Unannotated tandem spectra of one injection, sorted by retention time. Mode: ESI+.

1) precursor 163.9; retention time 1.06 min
Product m/z;norm. int. %
45.1;57
102.9;44
106.9;54
116.0;41
116.9;52
124.9;100
134.4;46
134.9;85
140.9;34
143.5;28
150.8;31
156.9;36

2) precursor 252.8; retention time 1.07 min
Product m/z;norm. int. %
103.9;26
107.4;19
109.0;20
112.0;18
116.9;17
117.9;19
129.9;16
143.2;18
148.9;17
152.8;18
164.8;20
164.9;22
165.8;16
166.8;21
174.8;23
180.8;20
190.9;18
197.5;17
198.8;27
199.8;16
200.8;22
216.8;53
217.8;19
218.8;22
234.8;100
235.8;16
236.8;22
252.8;46

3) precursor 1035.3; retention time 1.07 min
Product m/z;norm. int. %
115.0;100
124.6;19
186.9;22
413.0;13
499.7;3
726.3;26
799.3;3
826.1;22
870.0;27
875.0;23
892.0;25
907.0;28
938.4;13
943.4;62
943.5;19
944.4;14
947.9;8

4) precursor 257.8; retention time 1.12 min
Product m/z;norm. int. %
84.4;36
88.3;40
115.9;57
123.5;37
124.9;51
133.9;100
151.8;54
158.8;40
178.9;49
181.3;39
186.0;41
186.8;43
194.8;70
197.9;31
198.8;49
201.8;38
204.8;33
214.8;50
218.3;46
218.8;44
223.0;52
234.8;46
237.8;33
240.4;32
248.8;61
252.8;52
253.8;38
254.8;64

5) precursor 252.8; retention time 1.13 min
Product m/z;norm. int. %
122.9;19
123.0;22
130.9;26
136.8;17
142.9;30
152.8;23
164.8;30
166.8;16
169.7;16
172.0;28
172.4;29
176.8;26
195.8;21
198.8;35
199.8;39
199.8;34
200.8;18
208.8;38
216.8;100
221.9;16
228.1;36
232.8;18
234.8;68
235.8;19
237.8;18
239.8;23
241.8;38
252.8;38

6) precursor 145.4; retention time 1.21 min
Product m/z;norm. int. %
60.9;24
88.9;18
97.9;10
97.9;28
103.9;42
105.7;3
106.9;27
115.9;28
116.6;15
116.9;24
124.9;54
125.4;33
133.9;100
134.9;16
134.9;25
135.9;30
142.9;25

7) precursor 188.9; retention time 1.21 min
Product m/z;norm. int. %
83.1;34
94.1;43
97.9;29
103.9;31
105.3;5
114.7;50
116.9;100
119.0;43
122.9;78
134.0;34
134.8;38
138.9;36
140.2;37
140.9;45
140.9;43
141.9;35
143.4;73
147.9;46
150.4;48
150.9;43
155.5;18
156.9;40
160.9;12
174.9;43
184.8;30
186.0;39

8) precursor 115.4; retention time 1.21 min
Product m/z;norm. int. %
97.9;100

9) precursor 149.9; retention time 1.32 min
Product m/z;norm. int. %
53.7;25
110.0;35
116.9;100
117.9;26
133.9;54

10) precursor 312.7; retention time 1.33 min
Product m/z;norm. int. %
61.6;31
68.1;29
81.9;39
99.4;42
106.7;33
120.0;31
148.9;35
201.8;29
203.9;31
204.8;42
206.8;24
222.7;27
229.9;29
230.8;48
233.8;29
245.3;31
258.7;25
260.7;29
261.2;35
268.7;30
271.7;39
276.7;48
278.7;25
294.7;100
295.7;28
296.7;30
312.7;37
312.8;35

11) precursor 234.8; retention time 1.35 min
Product m/z;norm. int. %
120.9;51
132.9;12
141.5;50
148.9;42
150.9;30
158.3;39
161.8;27
161.8;9
161.9;11
168.8;31
174.9;36
178.8;28
178.8;36
179.8;15
180.8;100
181.8;28
197.8;39
198.8;69
200.8;69
205.8;33
209.8;46
212.8;34
216.8;34
216.8;41
217.8;20
218.8;37
230.8;36
234.8;48

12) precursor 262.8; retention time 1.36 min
Product m/z;norm. int. %
49.5;23
97.9;22
103.4;16
134.8;13
136.8;21
154.8;43
178.3;26
178.8;21
180.8;26
182.8;26
182.9;26
186.8;25
190.8;21
198.8;29
198.9;26
199.8;23
216.8;23
218.8;21
224.7;26
230.8;26
234.8;100
235.8;27
236.7;16
236.8;43
242.8;26
252.8;21
254.8;22
255.8;22

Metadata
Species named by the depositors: Bryozoans and Tunicates
Mass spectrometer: maXis
Preparation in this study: Extracted with ethyl acetate and methanol; UPLC-MS/MS on a Bruker maXis qTOF.
Study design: Benthic interaction samples (mostly bryozoans and tunicates) were collected from ARMS plates in Moorea.
Extract: ethyl acetate and methanol
Method: UPLC-MS/MS qTOF maXis
Setting: ARMS plates, Moorea, Pacific Ocean
Data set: Moorea Interactions 2014 UPLC-MS/MS qTOF Maxis
Keywords: Test complete submission
Accession: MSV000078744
